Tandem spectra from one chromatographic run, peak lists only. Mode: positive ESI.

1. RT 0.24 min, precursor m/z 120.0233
{97.0075, 100.0}|{120.0234, 24.9}|{56.9650, 10.2}|{91.0546, 6.8}

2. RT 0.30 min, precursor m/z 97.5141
{55.9346, 100.0}|{72.9371, 76.6}|{56.9650, 70.0}|{90.9476, 23.6}|{56.9424, 6.9}|{76.9831, 4.3}

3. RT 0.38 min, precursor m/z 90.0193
{56.9650, 100.0}|{55.9346, 21.8}|{72.9371, 13.7}|{70.5038, 2.3}|{75.4524, 2.1}

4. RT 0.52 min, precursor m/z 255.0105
{56.9650, 100.0}|{231.9946, 32.5}|{250.0050, 24.9}|{51.0233, 6.2}|{73.9910, 5.4}|{55.9346, 4.8}|{95.0491, 3.9}|{63.9416, 2.6}|{57.0703, 2.6}|{51.0318, 2.2}

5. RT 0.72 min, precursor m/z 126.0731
{56.9651, 100.0}|{84.9596, 64.2}|{102.9702, 22.9}|{120.9808, 13.2}|{71.9518, 11.4}|{93.0366, 7.2}

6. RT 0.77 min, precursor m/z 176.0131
{56.9650, 100.0}|{57.0701, 53.8}|{55.9347, 28.4}|{97.0076, 15.6}|{73.9914, 12.0}|{53.0025, 6.3}|{125.0024, 5.9}|{50.0155, 4.9}|{74.9752, 4.4}|{158.0027, 3.4}|{92.0018, 3.2}|{63.0695, 2.5}

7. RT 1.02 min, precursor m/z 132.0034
{97.0076, 100.0}|{90.9476, 95.9}|{55.9347, 95.0}|{108.9582, 74.4}|{122.0191, 64.0}|{99.0032, 39.9}|{72.9371, 37.2}|{125.9610, 22.8}|{71.9293, 20.7}|{113.9635, 19.9}|{86.0963, 18.7}|{88.0215, 14.3}|{107.9504, 11.1}|{62.9292, 11.0}|{90.9033, 9.7}|{78.9970, 9.4}|{56.9651, 8.3}|{72.9982, 3.0}

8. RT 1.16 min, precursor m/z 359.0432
{359.0434, 100.0}|{96.9216, 21.3}|{62.9820, 20.8}|{269.0483, 19.1}|{132.0032, 10.2}|{301.0390, 8.4}|{232.8966, 7.6}|{199.9909, 7.0}|{204.0240, 7.0}|{112.8957, 6.7}|{255.0333, 3.2}|{134.0185, 2.8}|{287.0599, 2.5}|{146.0189, 2.3}|{193.2075, 1.6}|{89.9703, 1.6}|{63.9980, 1.3}

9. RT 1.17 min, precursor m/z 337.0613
{337.0616, 100.0}|{82.9449, 18.2}|{132.0032, 17.7}|{80.9479, 16.6}|{204.0244, 11.4}|{146.0195, 9.2}|{62.9819, 5.4}|{96.9224, 4.4}|{203.0767, 3.7}|{280.0927, 3.4}|{90.9769, 3.3}|{278.8948, 3.0}|{164.0282, 2.8}|{112.0735, 2.5}

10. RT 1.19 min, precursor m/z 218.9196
{82.9448, 100.0}|{90.9767, 21.3}|{80.9477, 8.8}|{159.0506, 5.7}|{181.9205, 2.4}|{91.9799, 2.3}|{59.0638, 2.1}|{160.0362, 2.0}

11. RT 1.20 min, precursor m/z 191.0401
{191.0402, 100.0}|{173.0302, 16.6}|{122.9245, 5.0}|{62.9817, 4.1}|{134.0184, 3.3}|{93.8913, 2.5}|{77.8775, 2.2}

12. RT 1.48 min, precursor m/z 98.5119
{56.9651, 100.0}|{55.9348, 25.9}|{72.9371, 14.2}|{90.9479, 10.1}

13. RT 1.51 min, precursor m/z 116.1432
{70.0652, 100.0}|{116.1434, 12.7}|{56.9651, 11.2}|{71.0687, 6.0}|{53.0025, 2.9}|{57.0702, 2.5}|{74.9310, 2.5}|{57.9352, 2.2}|{69.0700, 2.1}|{72.0446, 2.0}

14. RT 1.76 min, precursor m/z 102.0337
{56.9651, 100.0}|{97.0077, 17.2}|{85.0283, 6.9}|{58.0653, 4.4}|{56.0498, 4.2}

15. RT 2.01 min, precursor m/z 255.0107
{56.9651, 100.0}|{250.0055, 35.4}|{231.9951, 33.4}|{51.0233, 8.4}|{95.0490, 6.4}|{73.9913, 5.2}|{255.0108, 5.1}|{74.9752, 4.6}|{74.0965, 4.2}|{53.0389, 4.0}|{213.9843, 3.5}|{55.9346, 3.4}|{57.0702, 3.3}|{50.0155, 3.2}|{158.0268, 2.9}|{214.0889, 2.6}|{141.0004, 2.5}|{92.9860, 2.1}

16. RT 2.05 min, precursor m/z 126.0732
{56.9651, 100.0}|{84.9596, 62.6}|{102.9702, 22.2}|{120.9808, 15.8}|{93.0367, 10.8}|{71.9520, 9.8}

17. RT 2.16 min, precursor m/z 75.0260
{56.9651, 100.0}|{62.9899, 35.6}|{75.0259, 34.3}|{63.4544, 20.5}|{57.6460, 15.9}|{61.7466, 15.1}|{54.0304, 14.5}|{57.0338, 13.3}

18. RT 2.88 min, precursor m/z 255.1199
{56.9651, 100.0}|{231.9949, 32.5}|{250.0051, 27.1}|{255.1194, 13.0}|{73.9912, 5.1}|{51.0233, 4.7}|{220.7870, 3.3}|{187.0276, 3.3}|{203.9955, 3.1}|{232.8892, 3.1}|{77.8735, 3.0}|{62.0631, 2.6}

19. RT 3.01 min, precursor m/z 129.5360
{97.0076, 100.0}|{56.9650, 48.2}|{55.9347, 37.2}|{88.0756, 17.6}|{53.0026, 13.9}|{60.9579, 13.9}|{78.9970, 7.2}|{88.9525, 5.0}|{120.0236, 4.6}|{57.0702, 4.0}|{85.1012, 3.5}|{60.9868, 3.3}|{101.0819, 3.1}|{59.0496, 2.9}|{64.9555, 2.9}

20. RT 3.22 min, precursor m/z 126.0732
{56.9651, 100.0}|{84.9597, 63.7}|{102.9703, 23.2}|{93.0366, 14.4}|{120.9808, 12.5}|{71.9519, 10.0}

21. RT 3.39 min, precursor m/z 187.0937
{56.9650, 100.0}|{55.9346, 58.5}|{57.0701, 51.3}|{187.0943, 25.4}|{90.9478, 9.5}|{50.0155, 6.4}|{72.9373, 6.1}|{88.0217, 6.0}|{141.9640, 5.5}|{169.1427, 5.3}|{79.0137, 5.1}

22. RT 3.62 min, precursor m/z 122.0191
{56.9651, 100.0}|{97.0078, 17.8}|{122.0192, 11.4}|{63.9425, 9.9}|{116.9662, 9.0}|{88.0231, 4.9}|{79.0541, 3.5}|{95.0493, 3.1}|{50.0154, 3.0}|{53.0389, 2.8}|{79.0178, 2.4}

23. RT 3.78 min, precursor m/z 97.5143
{56.9651, 100.0}|{55.9347, 60.7}|{72.9372, 33.0}|{90.9478, 6.8}|{63.9097, 3.0}

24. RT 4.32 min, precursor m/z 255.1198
{56.9651, 100.0}|{250.0055, 26.5}|{255.1202, 26.0}|{231.9949, 23.4}|{51.0233, 7.8}|{214.0891, 6.5}|{50.0155, 5.1}|{95.0490, 4.9}|{158.0266, 4.6}|{55.9348, 4.4}|{57.0702, 4.3}|{102.9700, 4.2}|{73.9912, 3.6}|{237.0733, 3.3}|{74.9755, 2.9}|{62.0426, 2.8}|{69.0055, 2.8}|{61.9592, 2.7}

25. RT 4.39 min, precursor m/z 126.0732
{56.9651, 100.0}|{84.9596, 69.0}|{102.9702, 23.3}|{93.0366, 20.4}|{120.9807, 11.0}|{71.9519, 10.6}|{75.0260, 3.6}

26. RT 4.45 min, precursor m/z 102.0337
{56.9650, 100.0}|{97.0077, 30.1}|{58.0654, 5.6}|{55.0547, 3.1}|{57.0700, 2.9}

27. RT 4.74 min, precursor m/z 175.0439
{56.9651, 100.0}|{55.9347, 17.2}|{97.0077, 16.1}|{70.0656, 3.7}|{57.0153, 3.3}

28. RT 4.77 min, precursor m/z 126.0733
{56.9651, 100.0}|{84.9597, 66.4}|{93.0366, 29.2}|{102.9703, 21.3}|{71.9519, 12.2}|{120.9807, 11.5}|{75.0260, 4.2}

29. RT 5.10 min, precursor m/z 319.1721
{319.1725, 100.0}|{56.9651, 10.3}|{89.8437, 5.8}|{153.1311, 5.6}|{88.3137, 5.4}|{73.6781, 5.2}|{152.5673, 5.0}|{54.5111, 4.1}

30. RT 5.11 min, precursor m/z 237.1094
{56.9651, 100.0}|{237.1101, 42.7}|{231.9944, 32.2}|{73.9912, 5.2}

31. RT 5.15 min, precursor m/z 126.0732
{56.9651, 100.0}|{84.9597, 68.9}|{93.0367, 31.2}|{102.9703, 18.9}|{71.9519, 10.4}|{120.9808, 9.9}|{75.0261, 4.5}

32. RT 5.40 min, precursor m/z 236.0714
{56.9652, 100.0}|{231.9948, 24.1}|{236.0718, 13.0}|{55.9348, 7.5}|{51.0234, 5.4}

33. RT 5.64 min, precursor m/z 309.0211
{199.0278, 100.0}|{56.9651, 90.3}|{281.0001, 60.7}|{262.9901, 43.8}|{201.0443, 11.6}|{181.0175, 10.8}|{286.0067, 10.7}|{125.0218, 9.0}|{304.0171, 7.6}|{113.0792, 6.6}|{273.1145, 6.3}|{66.0814, 6.0}

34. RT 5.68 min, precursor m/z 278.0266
{56.9650, 100.0}|{250.0057, 24.2}|{231.9953, 23.2}|{236.0713, 8.4}|{149.0233, 4.2}|{146.9652, 3.5}|{59.0797, 3.4}|{67.0653, 3.2}|{55.9798, 2.8}

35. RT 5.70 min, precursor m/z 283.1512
{283.1520, 100.0}|{91.9261, 10.9}|{91.9212, 10.1}|{237.2762, 6.7}|{192.9635, 6.6}|{221.7711, 6.5}|{56.9652, 6.1}

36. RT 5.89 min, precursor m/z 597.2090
{597.2096, 100.0}|{62.9819, 33.1}|{118.9717, 27.2}|{91.9238, 9.1}|{61.9741, 9.0}|{275.9378, 7.1}|{531.8920, 7.1}|{428.9526, 6.5}|{521.4545, 6.3}|{119.8853, 5.9}

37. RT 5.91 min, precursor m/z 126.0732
{56.9651, 100.0}|{84.9596, 71.2}|{93.0366, 51.1}|{102.9703, 19.4}|{71.9518, 10.7}|{120.9808, 8.3}|{75.0262, 5.8}|{79.0210, 5.2}|{126.0734, 3.4}

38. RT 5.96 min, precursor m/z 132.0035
{97.0076, 100.0}|{72.9371, 76.8}|{122.0191, 71.8}|{55.9347, 62.9}|{56.9651, 61.8}|{99.0033, 25.1}|{90.9477, 23.3}|{53.0027, 21.5}|{86.0963, 19.7}|{71.9295, 15.8}|{113.9638, 14.0}|{77.0548, 11.4}|{73.9820, 9.0}

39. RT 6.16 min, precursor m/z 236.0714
{56.9651, 100.0}|{231.9944, 33.0}|{236.0690, 8.6}|{181.1387, 7.4}|{73.9913, 7.2}|{154.1726, 6.7}|{168.0901, 6.6}|{62.0815, 6.2}

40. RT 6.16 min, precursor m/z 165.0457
{56.9651, 100.0}|{57.0702, 30.6}|{55.9347, 13.7}|{50.0155, 9.7}|{141.9782, 9.6}|{91.9257, 9.0}|{159.9041, 7.4}|{65.9395, 7.1}|{98.1317, 6.3}

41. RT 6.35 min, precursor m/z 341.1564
{341.1595, 100.0}|{209.0793, 14.6}|{100.0877, 6.1}

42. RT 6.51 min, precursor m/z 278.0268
{56.9651, 100.0}|{250.0051, 41.0}|{231.9946, 27.6}|{91.9241, 7.0}|{236.0721, 5.6}|{273.0226, 4.8}|{255.0118, 3.8}|{219.0545, 3.7}|{63.9594, 3.3}

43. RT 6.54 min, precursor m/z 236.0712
{56.9651, 100.0}|{231.9944, 45.4}|{236.0722, 12.4}|{73.9915, 6.5}|{233.2169, 5.9}|{59.0212, 5.7}|{55.9346, 5.3}|{59.0579, 5.1}

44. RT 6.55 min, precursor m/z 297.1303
{297.1308, 100.0}|{56.9650, 22.5}|{123.0419, 12.1}|{183.0627, 11.0}|{84.9599, 6.1}|{56.9626, 3.3}|{84.8872, 2.7}|{53.0307, 2.1}

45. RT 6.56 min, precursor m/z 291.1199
{291.1200, 100.0}|{56.9650, 11.5}|{65.0388, 7.1}|{260.8184, 5.2}

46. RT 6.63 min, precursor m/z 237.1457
{56.9651, 100.0}|{231.9952, 28.5}|{237.1473, 23.0}|{73.9911, 5.3}|{110.0825, 4.2}|{55.9347, 4.0}

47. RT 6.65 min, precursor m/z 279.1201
{56.9651, 100.0}|{279.1203, 76.5}|{231.9951, 38.6}|{250.0051, 28.2}|{73.9917, 6.7}|{273.0205, 6.4}|{57.0702, 5.2}

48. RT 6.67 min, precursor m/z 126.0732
{56.9651, 100.0}|{93.0366, 70.8}|{84.9597, 67.8}|{102.9702, 17.1}|{75.0260, 13.0}|{71.9519, 9.7}|{79.0210, 8.9}|{120.9810, 6.3}|{126.0732, 4.3}|{95.0160, 2.6}|{94.0361, 2.5}

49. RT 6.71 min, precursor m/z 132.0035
{97.0076, 100.0}|{122.0191, 75.9}|{56.9650, 64.1}|{99.0033, 51.5}|{55.9347, 47.3}|{72.9372, 46.4}|{90.9476, 33.9}|{86.0964, 15.8}|{113.9634, 11.2}|{57.9352, 8.5}|{62.9296, 8.2}|{90.9910, 8.2}|{91.0976, 7.8}|{88.0217, 7.7}|{77.0434, 6.7}

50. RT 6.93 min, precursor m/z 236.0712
{56.9651, 100.0}|{231.9950, 12.3}|{236.0729, 10.1}|{52.0687, 5.0}|{64.0067, 4.9}

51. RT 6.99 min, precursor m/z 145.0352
{97.0076, 100.0}|{122.0191, 74.2}|{62.9292, 62.1}|{56.9651, 46.1}|{84.9596, 24.9}|{121.9657, 22.9}|{88.0758, 13.7}|{102.9703, 6.3}|{99.0805, 4.8}|{58.0655, 4.6}|{120.9808, 4.6}|{91.9230, 4.1}|{78.9972, 4.0}|{57.0701, 3.8}|{60.0448, 3.5}|{99.0033, 3.5}

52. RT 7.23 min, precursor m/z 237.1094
{56.9651, 100.0}|{237.1097, 25.7}|{231.9950, 20.9}|{196.1699, 7.2}|{73.9914, 6.5}|{91.9228, 5.5}|{131.9104, 5.0}|{55.9348, 4.9}

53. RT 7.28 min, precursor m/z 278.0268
{56.9651, 100.0}|{250.0057, 44.5}|{231.9951, 43.7}|{255.0113, 10.4}|{236.0713, 9.7}|{273.0211, 5.3}|{74.9754, 3.9}|{213.9829, 3.6}|{73.9914, 3.4}|{237.0754, 3.1}|{51.0233, 2.7}|{251.0089, 2.5}|{92.0019, 2.3}|{149.0238, 2.0}

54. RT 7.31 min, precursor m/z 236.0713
{56.9651, 100.0}|{231.9940, 22.8}|{236.0712, 9.2}|{73.9913, 8.0}|{72.0073, 5.2}|{65.9423, 5.0}

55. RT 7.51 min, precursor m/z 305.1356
{305.1357, 100.0}|{121.0885, 15.5}|{51.0233, 12.8}|{120.0809, 12.6}|{53.0389, 12.5}|{65.0387, 11.6}|{185.0006, 10.7}|{134.0840, 8.9}|{95.0494, 8.1}|{109.0281, 7.9}|{191.0888, 6.7}|{63.9991, 5.9}|{152.0135, 5.9}

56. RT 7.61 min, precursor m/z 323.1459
{323.1468, 100.0}|{123.0805, 10.1}|{56.9651, 8.0}|{179.8732, 5.5}

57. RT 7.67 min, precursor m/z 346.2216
{346.2225, 100.0}|{56.9651, 19.7}|{55.9347, 8.5}|{91.9212, 6.8}|{245.9692, 6.1}|{97.0647, 5.1}|{139.0739, 4.9}|{72.9373, 4.7}|{86.9323, 4.6}|{51.9987, 3.8}

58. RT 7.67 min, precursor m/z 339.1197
{339.1183, 100.0}|{56.9650, 31.2}|{91.9248, 12.2}|{84.9595, 9.4}|{316.0533, 8.8}

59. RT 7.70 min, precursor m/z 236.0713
{56.9651, 100.0}|{231.9949, 30.1}|{236.0714, 7.6}|{175.9740, 6.1}|{145.0838, 5.2}

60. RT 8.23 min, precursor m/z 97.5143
{56.9651, 100.0}|{55.9347, 18.9}|{72.9372, 12.1}|{90.9475, 3.8}

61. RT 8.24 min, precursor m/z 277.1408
{56.9651, 100.0}|{231.9947, 52.5}|{250.0059, 44.4}|{277.1407, 38.1}|{236.0715, 24.5}|{73.9912, 5.1}|{255.0110, 4.0}|{55.9348, 3.5}|{210.0025, 3.3}|{66.9054, 2.8}|{62.0319, 2.8}|{51.0235, 2.7}

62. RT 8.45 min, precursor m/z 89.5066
{56.9651, 100.0}|{55.9347, 67.8}|{72.9371, 37.2}|{69.0100, 4.9}

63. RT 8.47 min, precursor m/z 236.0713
{56.9651, 100.0}|{231.9955, 22.8}|{91.9239, 8.4}|{86.0609, 5.2}

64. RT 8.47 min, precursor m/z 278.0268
{56.9651, 100.0}|{250.0056, 44.7}|{231.9948, 44.2}|{255.0109, 5.7}|{236.0715, 5.2}|{73.9914, 4.6}|{91.9225, 4.0}|{159.8052, 3.4}|{167.0372, 2.9}|{58.9289, 2.6}

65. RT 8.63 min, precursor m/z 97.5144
{56.9651, 100.0}|{55.9347, 29.3}|{72.9371, 17.5}|{90.9475, 4.0}

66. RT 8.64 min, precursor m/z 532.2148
{56.9651, 100.0}|{213.9698, 11.8}|{445.1597, 11.2}|{190.9535, 10.5}|{195.9590, 10.0}|{509.1977, 8.0}|{172.9427, 6.6}|{486.1834, 3.3}

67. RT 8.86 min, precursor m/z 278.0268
{56.9651, 100.0}|{250.0053, 42.3}|{231.9951, 38.7}|{236.0718, 4.9}|{213.9842, 4.2}|{73.9912, 3.6}|{51.0233, 3.6}|{186.9101, 3.3}|{264.8727, 3.2}|{136.9964, 2.9}|{167.9145, 2.7}|{124.9641, 2.7}

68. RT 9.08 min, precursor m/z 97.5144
{56.9651, 100.0}|{55.9347, 22.0}|{72.9371, 11.9}|{90.9477, 7.9}

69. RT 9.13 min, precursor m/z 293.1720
{293.1720, 100.0}|{55.9347, 28.6}|{56.9651, 21.8}|{275.1592, 6.0}|{205.1564, 5.7}|{91.9590, 5.4}|{247.9675, 5.0}|{143.8369, 4.0}|{55.8997, 3.6}

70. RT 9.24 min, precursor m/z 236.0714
{56.9651, 100.0}|{231.9951, 22.6}|{91.9218, 8.8}|{55.9347, 6.2}|{155.1323, 5.6}|{110.1039, 5.5}|{206.9667, 5.4}|{92.0899, 5.2}|{96.0821, 5.1}|{91.9267, 4.8}

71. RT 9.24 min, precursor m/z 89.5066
{55.9347, 100.0}|{56.9651, 77.0}|{72.9372, 62.0}|{57.9351, 5.5}

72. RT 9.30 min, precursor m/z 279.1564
{56.9651, 100.0}|{279.1565, 49.7}|{231.9948, 21.9}|{250.0055, 11.6}|{233.1750, 5.7}|{113.0910, 5.0}|{63.9693, 4.0}

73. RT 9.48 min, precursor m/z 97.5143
{56.9651, 100.0}|{55.9347, 26.0}|{72.9371, 21.0}|{90.9478, 10.0}|{87.9977, 2.3}

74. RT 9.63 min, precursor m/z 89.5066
{55.9347, 100.0}|{56.9651, 69.1}|{72.9372, 60.8}|{57.9351, 11.6}|{53.9397, 4.0}

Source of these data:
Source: Homo sapiens
Mass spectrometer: Q Exactive
Material: plasma
Clinical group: first episode psychosis
Title: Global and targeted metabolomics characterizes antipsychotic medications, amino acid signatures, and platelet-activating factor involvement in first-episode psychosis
